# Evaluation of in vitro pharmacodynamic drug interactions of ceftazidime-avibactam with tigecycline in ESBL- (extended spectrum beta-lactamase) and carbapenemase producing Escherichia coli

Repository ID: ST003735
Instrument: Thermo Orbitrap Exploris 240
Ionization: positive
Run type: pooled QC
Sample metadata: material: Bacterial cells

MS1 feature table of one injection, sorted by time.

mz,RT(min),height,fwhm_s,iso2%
390.2096,13.88,6.7e5,7,-
90.0548,13.89,3.4e6,7,-
256.6450,13.89,7.8e5,9,-
467.7058,13.89,6.8e5,8,-
200.1393,13.91,2.0e6,7,-
277.1637,13.91,8.9e5,10,-
240.1316,13.91,6.7e5,12,-
499.7357,13.91,6.0e5,7,-
690.3122,13.94,2.5e6,15,-
360.1989,13.94,1.4e6,6,-
219.1472,13.94,1.0e6,14,-
479.2227,13.95,6.6e5,7,-
166.0862,13.97,5.5e6,5,-
201.1233,13.97,2.3e6,5,-
218.1555,13.97,6.0e5,13,-
74.0599,13.98,8.8e5,4,-
84.0807,14.00,1.5e6,13,-
72.0807,14.01,3.3e6,4,-
201.1234,14.01,2.9e6,5,-
718.8234,14.01,5.8e5,9,-
106.0498,14.03,9.2e5,43,-
74.0600,14.05,9.1e5,5,-
294.1482,14.06,5.7e6,8,4
577.2827,14.06,6.9e5,7,20
230.1499,14.09,8.3e5,9,-
606.8199,14.09,5.8e5,9,-
334.1609,14.11,9.2e5,6,-
489.2414,14.11,6.5e5,6,-
84.0807,14.14,1.0e6,8,-
405.2092,14.14,9.1e5,6,-
503.3187,14.14,8.2e5,7,-
252.1631,14.14,8.0e5,6,-
393.1987,14.14,7.9e5,6,-
290.1458,14.14,7.7e5,6,-
405.1981,14.14,7.3e5,6,-
88.0392,14.15,3.2e6,10,-
371.0251,14.15,1.1e6,7,-
256.6450,14.15,7.0e5,7,-
559.7884,14.15,5.9e5,10,-
361.1829,14.20,3.7e6,7,-
